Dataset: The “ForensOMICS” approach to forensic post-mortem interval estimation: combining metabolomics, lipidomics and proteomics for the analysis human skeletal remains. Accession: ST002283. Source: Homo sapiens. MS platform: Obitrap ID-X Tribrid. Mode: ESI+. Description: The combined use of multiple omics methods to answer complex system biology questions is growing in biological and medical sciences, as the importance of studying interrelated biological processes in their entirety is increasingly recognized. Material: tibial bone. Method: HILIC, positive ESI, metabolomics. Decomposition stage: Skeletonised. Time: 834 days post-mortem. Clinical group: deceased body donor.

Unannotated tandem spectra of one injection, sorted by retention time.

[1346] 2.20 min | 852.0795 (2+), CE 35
peaks:
  169.4643: 31
  173.4549: 55
  173.4641: 100
  252.7606: 32
  602.2280: 33
  852.0773: 75
  1044.1439: 37
  1168.5238: 33
  1259.2910: 35
  1650.7816: 39

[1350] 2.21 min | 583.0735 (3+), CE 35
peaks:
  147.3515: 16
  147.3599: 16
  177.1113: 100
  178.1143: 23
  199.1243: 33
  221.1373: 38
  243.1503: 15
  283.1746: 17
  353.2164: 19
  371.2274: 16

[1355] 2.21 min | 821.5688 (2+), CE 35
peaks:
  173.4597: 100
  177.1114: 31
  221.1379: 11
  308.9515: 11
  447.1538: 11
  471.4040: 11
  629.8002: 11
  823.0696: 16
  1409.9951: 12
  1434.3427: 11

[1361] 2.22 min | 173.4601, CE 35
peaks:
  52.9091: 11
  58.4571: 11
  58.6488: 12
  77.0161: 10
  78.0299: 11
  84.4968: 11
  105.1809: 10
  120.5267: 11
  154.7641: 10
  173.4571: 100

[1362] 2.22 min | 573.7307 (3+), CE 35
peaks:
  147.3493: 74
  147.3582: 100
  147.3683: 52
  147.3772: 46
  173.4614: 64
  177.1112: 72
  221.1374: 53
  296.9336: 42
  611.9854: 47
  1616.9755: 52

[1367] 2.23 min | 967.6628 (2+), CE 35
peaks:
  177.1112: 41
  221.1373: 18
  283.1738: 7
  341.3403: 10
  385.3666: 10
  959.1459: 15
  959.6483: 13
  967.6589: 100
  1268.7675: 8
  1477.0179: 7

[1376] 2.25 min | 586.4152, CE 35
peaks:
  89.1209: 72
  113.1035: 88
  163.9360: 75
  209.2337: 100

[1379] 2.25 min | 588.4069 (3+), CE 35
peaks:
  173.4585: 100
  177.1112: 15
  221.1378: 12
  249.2876: 10
  283.4297: 10
  313.9014: 10
  628.3489: 9
  1003.3554: 10
  1034.3748: 10
  1465.2437: 10

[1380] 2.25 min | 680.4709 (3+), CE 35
peaks:
  177.1114: 100
  199.1245: 34
  221.1375: 74
  229.6506: 23
  283.1741: 25
  341.3410: 32
  353.2163: 23
  385.3671: 34
  664.4561: 34
  672.9795: 47

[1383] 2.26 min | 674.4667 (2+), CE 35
peaks:
  133.0852: 25
  173.4548: 91
  173.4646: 100
  277.2371: 20
  286.4107: 17
  304.2011: 18
  467.2263: 18
  494.8691: 18
  674.4675: 45
  904.2935: 18

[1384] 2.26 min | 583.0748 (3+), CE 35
peaks:
  155.0983: 18
  173.4615: 69
  177.1114: 100
  199.1243: 27
  221.1375: 36
  283.1745: 16
  310.1484: 17
  313.3076: 17
  839.1718: 16
  1264.5676: 18

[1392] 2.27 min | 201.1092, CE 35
peaks:
  67.9725: 84
  70.9588: 89
  84.9951: 76
  87.0777: 85
  143.1545: 100

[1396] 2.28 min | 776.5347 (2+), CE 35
peaks:
  133.0854: 13
  173.4598: 100
  194.6011: 7
  280.7596: 6
  429.0880: 6
  510.0142: 7
  567.7991: 6
  776.5332: 32
  1022.6007: 8
  1031.5977: 7

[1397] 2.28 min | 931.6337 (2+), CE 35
peaks:
  173.4573: 100
  177.1116: 12
  208.4402: 11
  627.0115: 11
  652.2617: 11
  773.3685: 12
  933.1355: 43
  933.6373: 24
  1204.0613: 12
  1826.4861: 12

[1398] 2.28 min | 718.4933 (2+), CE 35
peaks:
  133.0855: 74
  147.3519: 68
  147.3615: 72
  173.4591: 83
  221.1374: 46
  359.6113: 44
  572.2963: 50
  592.2859: 46
  718.4942: 100
  893.4755: 53

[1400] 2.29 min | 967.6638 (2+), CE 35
peaks:
  173.4571: 80
  173.4667: 18
  177.1113: 65
  221.1374: 23
  341.3406: 23
  385.3672: 16
  959.6507: 16
  967.6605: 100
  1401.8345: 15
  1566.0762: 16

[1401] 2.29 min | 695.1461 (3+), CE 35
peaks:
  173.4532: 51
  173.4650: 71
  177.1115: 100
  199.1245: 33
  221.1375: 48
  221.6391: 19
  342.3436: 26
  397.2431: 28
  679.4110: 48
  776.4809: 22

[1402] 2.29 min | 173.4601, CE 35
peaks:
  70.1792: 22
  103.7689: 19
  121.5291: 21
  130.3165: 20
  143.9122: 21
  150.9414: 22
  173.4587: 100

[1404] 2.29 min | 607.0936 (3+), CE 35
peaks:
  147.3423: 22
  147.3499: 24
  147.3596: 37
  147.3680: 26
  173.4597: 47
  177.1113: 100
  221.1376: 23
  591.3577: 47
  1475.3687: 23
  1533.7554: 23

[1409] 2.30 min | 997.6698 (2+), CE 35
peaks:
  173.4571: 25
  177.1113: 24
  221.1378: 12
  334.7105: 7
  348.1278: 7
  441.9219: 8
  463.4318: 8
  812.9359: 7
  997.6827: 100
  1485.2668: 7

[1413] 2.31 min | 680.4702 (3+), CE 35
peaks:
  173.4592: 100
  177.1115: 24
  200.7715: 8
  230.1375: 7
  233.9864: 7
  290.7855: 8
  446.2011: 8
  644.2513: 8
  1269.4467: 9
  1792.7284: 10

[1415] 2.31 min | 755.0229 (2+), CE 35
peaks:
  133.0852: 100
  147.3487: 46
  147.3576: 55
  147.3672: 53
  173.4571: 35
  177.1112: 67
  221.1373: 34
  755.0186: 39
  1161.3098: 37
  1333.3524: 33

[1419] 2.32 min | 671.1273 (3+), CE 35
peaks:
  173.4608: 71
  177.1113: 100
  199.1241: 26
  221.1374: 73
  243.1504: 26
  251.6636: 23
  265.1637: 19
  313.3087: 26
  353.2159: 18
  357.3351: 23

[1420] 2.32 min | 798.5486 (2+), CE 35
peaks:
  133.0850: 24
  173.4579: 100
  173.4672: 19
  177.1109: 14
  278.4162: 12
  382.2642: 13
  770.3062: 12
  798.5468: 76
  964.3649: 13
  1102.9087: 13

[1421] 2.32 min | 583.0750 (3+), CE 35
peaks:
  147.3470: 62
  147.3554: 95
  147.3649: 58
  147.3730: 62
  173.4628: 84
  177.1112: 100
  221.1368: 77
  553.0345: 57
  728.2574: 58
  1480.4496: 57

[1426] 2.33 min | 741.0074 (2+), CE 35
peaks:
  133.0850: 52
  173.4590: 100
  177.1115: 30
  240.1023: 21
  284.4920: 21
  388.2655: 21
  640.0869: 22
  741.0064: 58
  915.2117: 24
  1010.4396: 25

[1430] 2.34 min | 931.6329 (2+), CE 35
peaks:
  173.4605: 100
  177.1114: 15
  181.4376: 6
  488.8771: 6
  626.5104: 7
  666.1265: 7
  931.6305: 52
  1102.9611: 7
  1356.8273: 7
  1596.6951: 7

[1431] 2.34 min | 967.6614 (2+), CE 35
peaks:
  173.4590: 100
  177.1114: 10
  221.1378: 11
  259.1340: 8
  275.7601: 9
  314.8955: 8
  723.2180: 8
  810.6454: 8
  967.6627: 30
  1496.6760: 11

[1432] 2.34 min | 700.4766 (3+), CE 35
peaks:
  173.4569: 100
  173.4659: 27
  177.1113: 57
  199.1245: 21
  221.1373: 47
  265.1631: 19
  357.3361: 20
  363.7883: 19
  683.5305: 24
  694.8033: 21

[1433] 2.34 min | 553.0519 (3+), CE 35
peaks:
  147.3550: 71
  147.3629: 61
  147.3718: 50
  173.4583: 100
  177.1114: 86
  180.8186: 42
  283.1734: 47
  535.4555: 90
  536.4560: 72
  1337.4078: 45

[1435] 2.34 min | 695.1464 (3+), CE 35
peaks:
  173.4534: 28
  173.4628: 100
  177.1113: 62
  199.1245: 18
  221.1373: 46
  221.6400: 15
  679.4094: 28
  924.6355: 13
  1920.1986: 13
  1920.4658: 13

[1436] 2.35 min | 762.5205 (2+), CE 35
peaks:
  173.4591: 100
  267.1301: 7
  278.0384: 8
  435.2275: 7
  573.0276: 9
  632.8563: 8
  672.7556: 7
  762.5168: 18
  809.7473: 8
  1308.4036: 9

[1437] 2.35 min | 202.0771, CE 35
peaks:
  142.1581: 6
  179.9616: 3
  183.0361: 3
  202.0769: 100

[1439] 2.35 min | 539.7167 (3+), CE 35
peaks:
  147.3385: 60
  147.3468: 67
  147.3553: 66
  147.3658: 78
  147.3743: 83
  173.4579: 66
  177.1115: 70
  221.1378: 100
  338.8966: 54
  1507.8511: 56

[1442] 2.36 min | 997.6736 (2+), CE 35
peaks:
  173.4572: 90
  173.4690: 21
  173.4787: 9
  177.1115: 48
  221.1374: 20
  283.1754: 9
  313.3088: 13
  357.3354: 15
  989.6568: 10
  997.6828: 100

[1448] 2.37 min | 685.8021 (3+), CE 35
peaks:
  173.4532: 30
  173.4629: 100
  177.1113: 37
  221.1377: 29
  341.7753: 13
  619.3299: 15
  761.8474: 13
  888.1006: 13
  1261.8774: 13
  1729.2130: 14

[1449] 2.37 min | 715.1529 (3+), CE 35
peaks:
  173.4586: 100
  177.1115: 31
  221.1374: 17
  455.1714: 9
  485.7776: 9
  705.1848: 9
  730.8521: 10
  1117.2484: 9
  1475.6389: 9
  1629.0526: 9

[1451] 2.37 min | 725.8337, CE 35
peaks:
  89.0599: 100
  133.0863: 67
  139.1012: 13
  149.0370: 14
  177.1128: 37
  194.0930: 13
  197.2268: 17
  221.1395: 16
  385.3693: 14
  489.5865: 14

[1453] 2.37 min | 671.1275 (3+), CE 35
peaks:
  177.1113: 100
  199.1245: 29
  221.1374: 43
  251.6636: 16
  273.6767: 13
  283.1745: 20
  309.1895: 14
  313.3091: 28
  357.3359: 14
  932.1340: 14

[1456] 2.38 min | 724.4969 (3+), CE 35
peaks:
  177.1113: 100
  199.1244: 29
  221.1375: 46
  265.1629: 17
  309.1890: 15
  341.3407: 23
  385.3676: 17
  717.0052: 32
  960.5892: 18
  1124.8168: 15

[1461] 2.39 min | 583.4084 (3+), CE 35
peaks:
  173.4564: 100
  173.4658: 37
  177.1114: 38
  253.9410: 15
  412.7798: 15
  417.6873: 16
  538.5396: 19
  1125.0236: 15
  1238.5580: 15
  1450.6046: 17

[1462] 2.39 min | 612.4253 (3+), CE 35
peaks:
  147.3413: 49
  147.3495: 58
  147.3587: 70
  147.3676: 52
  147.3764: 49
  173.4600: 100
  177.1111: 90
  221.1371: 62
  595.3427: 48
  595.4745: 88

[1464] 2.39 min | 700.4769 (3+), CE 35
peaks:
  173.4547: 74
  173.4644: 90
  175.0960: 28
  177.1113: 100
  199.1244: 44
  221.1374: 69
  243.1509: 30
  309.1898: 24
  313.3082: 25
  1920.3613: 37

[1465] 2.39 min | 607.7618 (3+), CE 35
peaks:
  173.4614: 100
  177.1113: 23
  312.0011: 11
  591.3565: 19
  611.1856: 11
  628.5930: 10
  728.3407: 10
  758.0605: 11
  826.5797: 12
  1314.2246: 11

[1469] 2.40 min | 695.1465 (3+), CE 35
peaks:
  173.4547: 35
  173.4643: 49
  177.1114: 100
  199.1245: 32
  221.1376: 56
  327.2008: 14
  341.3408: 16
  695.1420: 16
  945.6490: 14
  1920.2545: 14

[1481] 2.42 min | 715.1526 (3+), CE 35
peaks:
  173.4592: 100
  177.1113: 92
  199.1241: 29
  221.1374: 61
  243.1508: 25
  265.1635: 23
  283.1734: 26
  341.7759: 20
  357.3356: 20
  709.4763: 16

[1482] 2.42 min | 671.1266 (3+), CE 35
peaks:
  173.4537: 35
  173.4632: 100
  177.1114: 54
  221.1374: 33
  229.6507: 16
  243.1499: 15
  883.3731: 14
  1052.7577: 14
  1231.2135: 15
  1868.2886: 15

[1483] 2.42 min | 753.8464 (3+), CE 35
peaks:
  173.4545: 52
  173.4640: 90
  177.1115: 100
  221.1378: 51
  251.6639: 21
  265.1637: 25
  283.1744: 22
  753.8472: 22
  1257.9082: 26
  1866.2406: 22

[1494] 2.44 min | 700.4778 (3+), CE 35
peaks:
  173.4561: 100
  173.4655: 54
  175.0959: 18
  177.1114: 76
  221.1376: 40
  243.1507: 21
  309.1901: 18
  313.3093: 20
  357.3350: 20
  683.5279: 36

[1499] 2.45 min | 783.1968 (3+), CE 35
peaks:
  173.4547: 35
  173.4638: 100
  177.1114: 85
  199.1246: 43
  221.1374: 58
  783.1979: 35
  1100.2347: 46
  1180.7423: 30
  1628.3422: 29
  1754.0730: 28

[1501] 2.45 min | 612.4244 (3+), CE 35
peaks:
  173.4614: 100
  177.1115: 27
  243.4352: 9
  353.2169: 12
  524.8021: 11
  534.8179: 11
  595.3457: 14
  595.4730: 21
  647.3589: 12
  1715.7548: 12

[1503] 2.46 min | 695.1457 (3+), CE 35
peaks:
  173.4561: 80
  173.4628: 84
  177.1116: 96
  221.1379: 100
  294.2953: 65
  597.7420: 86
  640.1985: 71
  726.5540: 83
  947.6609: 79
  1591.3467: 94

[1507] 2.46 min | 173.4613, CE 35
peaks:
  87.0303: 39
  128.0702: 100
  139.0911: 40
  169.9422: 52
  171.8754: 42

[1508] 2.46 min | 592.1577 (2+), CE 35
peaks:
  117.0905: 24
  133.0852: 100
  173.4551: 84
  173.4650: 75
  177.1114: 59
  199.1248: 15
  221.1375: 29
  382.0579: 14
  395.8453: 15
  1122.2751: 15

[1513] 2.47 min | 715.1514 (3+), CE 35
peaks:
  173.4576: 100
  173.4670: 22
  177.1114: 15
  255.9068: 11
  289.9794: 10
  323.0427: 11
  407.8480: 10
  607.2739: 12
  733.4017: 10
  842.3427: 11

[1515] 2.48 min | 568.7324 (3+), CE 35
peaks:
  147.3413: 46
  147.3586: 100
  147.3679: 58
  173.4562: 46
  177.1111: 62
  542.1517: 53
  551.4496: 93
  988.5548: 48
  1134.6085: 44
  1198.1327: 55

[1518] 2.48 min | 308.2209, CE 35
peaks:
  92.8961: 26
  210.0645: 26
  215.1162: 32
  221.0153: 26
  287.0275: 32
  290.2094: 43
  308.2211: 100

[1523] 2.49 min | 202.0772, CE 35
peaks:
  102.0907: 5
  120.8719: 3
  161.8764: 4
  202.0770: 100

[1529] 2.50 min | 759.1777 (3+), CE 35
peaks:
  168.9299: 15
  173.4548: 88
  173.4646: 100
  177.1114: 18
  408.8383: 15
  498.8120: 16
  1506.0626: 17

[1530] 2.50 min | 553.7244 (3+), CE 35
peaks:
  173.4546: 85
  173.4642: 100
  177.1112: 31
  178.1144: 24
  223.0624: 22
  355.0680: 32
  371.1004: 31
  558.8987: 20
  756.5090: 21
  963.9392: 21
